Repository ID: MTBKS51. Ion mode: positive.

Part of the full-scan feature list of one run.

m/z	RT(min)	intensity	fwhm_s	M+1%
383.328	16.73	3.4e1	5	-
195.125	16.73	3.3e1	11	-
555.573	16.73	3.3e1	5	-
562.522	16.73	1.2e2	10	-
521.478	16.73	9.6e1	27	-
452.404	16.73	9.4e1	5	-
449.384	16.73	9.3e1	8	-
501.396	16.73	8.6e1	9	-
474.388	16.73	7.0e1	6	-
717.589	16.73	6.0e1	5	-
382.337	16.73	5.4e1	4	-
652.581	16.73	5.3e1	4	-
630.584	16.74	8.2e1	4	-
553.543	16.74	7.6e1	11	-
629.532	16.74	7.2e1	4	-
655.563	16.74	6.7e1	5	-
609.512	16.74	5.6e1	5	-
354.294	16.74	5.4e1	3	-
752.498	16.74	4.4e1	4	-
925.285	16.74	3.8e1	5	-
182.192	16.74	3.2e1	11	-
593.560	16.75	1.0e2	5	-
535.491	16.75	1.0e2	13	-
450.402	16.75	9.7e1	4	-
510.493	16.75	8.8e1	3	-
429.323	16.75	5.9e1	6	-
658.633	16.75	5.5e1	4	-
261.145	16.75	4.8e1	5	-
702.696	16.75	4.4e1	9	-
708.525	16.75	4.0e1	3	-
229.143	16.75	3.3e1	4	-
384.363	16.75	3.0e1	4	-
595.546	16.76	1.1e2	6	-
560.509	16.76	8.6e1	12	-
429.314	16.76	6.5e1	5	-
490.424	16.76	6.2e1	5	-
471.365	16.76	6.0e1	9	-
704.701	16.76	5.0e1	8	-
484.493	16.76	4.9e1	5	-
834.249	16.76	3.3e1	7	-
626.546	16.77	9.4e1	6	-
478.425	16.77	7.6e1	7	-
367.308	16.77	7.0e1	13	-
462.396	16.77	5.9e1	4	-
516.436	16.77	5.8e1	13	-
924.280	16.77	5.3e1	5	-
654.212	16.77	4.6e1	6	-
322.298	16.77	3.9e1	6	-
631.114	16.77	3.2e1	6	-
556.573	16.77	2.9e1	4	-
548.511	16.78	1.1e2	12	-
598.519	16.78	9.6e1	9	-
934.665	16.78	8.4e1	3	-
744.599	16.78	7.5e1	3	-
217.105	16.78	6.6e1	7	-
638.649	16.78	6.5e1	8	-
786.631	16.78	3.0e1	6	-
588.538	16.79	1.0e2	12	-
670.578	16.79	6.9e1	4	-
457.347	16.79	5.3e1	4	-
735.577	16.79	4.3e1	5	-
359.241	16.79	4.2e1	8	-
461.283	16.79	3.0e1	5	-
646.617	16.79	9.6e1	7	-
415.302	16.79	9.4e1	19	-
366.322	16.79	9.3e1	2	-
599.508	16.79	9.2e1	8	-
641.536	16.79	8.0e1	3	-
475.388	16.79	7.4e1	5	-
713.603	16.79	5.3e1	5	-
715.577	16.79	4.9e1	3	-
926.286	16.79	4.3e1	8	-
412.388	16.79	3.8e1	3	-
461.386	16.80	7.8e1	2	-
411.364	16.80	7.3e1	14	-
790.594	16.80	5.7e1	12	-
688.669	16.80	5.6e1	8	-
382.323	16.80	4.8e1	5	-
369.318	16.80	4.6e1	7	-
615.174	16.80	4.2e1	4	-
628.202	16.80	3.3e1	7	-
543.445	16.81	1.1e2	9	-
510.482	16.81	1.0e2	4	-
527.433	16.81	1.0e2	7	-
513.419	16.81	9.3e1	5	-
523.491	16.81	8.0e1	4	-
504.443	16.81	7.4e1	17	-
453.411	16.81	6.7e1	16	-
540.442	16.81	6.3e1	3	-
533.374	16.81	5.8e1	6	-
672.638	16.81	5.6e1	6	-
417.312	16.81	5.0e1	4	-
793.582	16.81	4.7e1	7	-
677.673	16.81	4.3e1	5	-
833.246	16.81	3.5e1	9	-
549.489	16.82	1.1e2	4	-
551.523	16.82	1.1e2	4	-
616.585	16.82	8.1e1	8	-
540.539	16.82	7.9e1	14	47
446.350	16.82	6.6e1	6	-
408.363	16.82	6.6e1	8	-
354.287	16.82	5.7e1	6	-
491.423	16.83	1.0e2	19	-
728.595	16.83	8.2e1	4	-
481.443	16.83	7.8e1	5	-
581.564	16.83	7.6e1	3	-
425.373	16.83	7.5e1	6	-
385.293	16.83	5.1e1	3	-
707.497	16.83	4.9e1	6	-
681.566	16.83	4.5e1	4	-
761.579	16.83	3.6e1	4	-
576.403	16.83	3.2e1	5	-
648.623	16.84	1.0e2	10	-
585.501	16.84	8.6e1	2	-
518.460	16.84	7.3e1	6	-
640.578	16.84	6.9e1	7	-
427.389	16.84	5.2e1	3	-
684.572	16.84	9.5e1	4	-
464.410	16.84	8.0e1	5	-
654.576	16.84	7.6e1	5	-
511.399	16.84	6.3e1	2	-
692.713	16.84	4.4e1	4	-
634.622	16.85	1.1e2	19	-
618.592	16.85	1.0e2	5	-
545.462	16.85	1.0e2	10	-
455.396	16.85	9.6e1	3	-
493.446	16.85	9.6e1	5	-
832.644	16.85	4.3e1	4	-
710.590	16.85	4.3e1	3	-
481.432	16.86	1.0e2	9	-
447.351	16.86	9.8e1	4	-
701.590	16.86	8.5e1	3	-
517.433	16.86	8.5e1	5	-
728.611	16.86	7.0e1	4	-
422.367	16.86	6.5e1	7	-
534.493	16.87	1.1e2	27	-
509.475	16.87	9.9e1	6	-
569.480	16.87	9.8e1	3	-
597.505	16.87	8.3e1	7	-
698.593	16.87	7.4e1	4	-
313.237	16.87	7.1e1	24	-
453.403	16.87	6.8e1	3	-
666.668	16.87	5.9e1	3	-
832.248	16.87	5.5e1	11	-
542.433	16.88	1.1e2	5	-
480.436	16.88	1.1e2	5	-
466.415	16.88	9.3e1	7	-
579.554	16.88	8.5e1	7	-
439.386	16.88	6.9e1	4	-
609.617	16.88	6.0e1	5	-
553.552	16.88	5.3e1	5	-
772.607	16.88	5.1e1	9	-
709.621	16.88	4.9e1	4	-
763.540	16.88	4.4e1	9	-
834.619	16.88	4.2e1	5	-
834.253	16.88	3.5e1	6	-
195.125	16.88	3.1e1	4	-
770.621	16.88	3.0e1	4	-
602.553	16.89	1.1e2	9	-
630.600	16.89	8.7e1	6	-
647.580	16.89	8.0e1	7	-
672.643	16.89	5.3e1	7	-
788.617	16.89	5.1e1	7	-
740.638	16.89	5.0e1	5	-
412.379	16.89	4.8e1	4	-
383.339	16.89	4.1e1	2	-
718.717	16.89	2.9e1	4	-
251.184	16.89	2.9e1	7	-
473.368	16.90	1.0e2	19	-
646.616	16.90	9.8e1	6	-
599.510	16.90	8.8e1	6	-
673.564	16.90	8.3e1	4	-
629.534	16.90	8.3e1	8	-
690.675	16.90	5.6e1	4	-
467.351	16.90	4.1e1	5	-
850.258	16.90	9.4e1	4	-
533.468	16.90	9.2e1	7	-
598.511	16.90	9.1e1	3	-
851.260	16.90	8.2e1	7	86
488.396	16.90	7.2e1	6	-
511.484	16.90	6.9e1	4	-
644.499	16.90	6.2e1	6	-
407.339	16.90	5.9e1	20	-
367.314	16.90	5.7e1	7	-
382.332	16.90	4.5e1	6	-
503.423	16.91	9.8e1	10	-
561.508	16.91	8.6e1	7	-
627.533	16.91	8.0e1	3	-
616.579	16.91	7.6e1	3	-
655.563	16.91	7.6e1	4	-
490.429	16.91	6.6e1	6	-
540.435	16.91	6.5e1	9	-
462.393	16.91	6.3e1	9	-
336.294	16.91	4.9e1	7	-
865.271	16.91	4.8e1	4	-
498.508	16.91	4.3e1	9	-
415.308	16.92	9.2e1	5	-
791.611	16.92	4.5e1	10	-
749.538	16.92	4.5e1	4	-
259.153	16.92	3.6e1	3	-
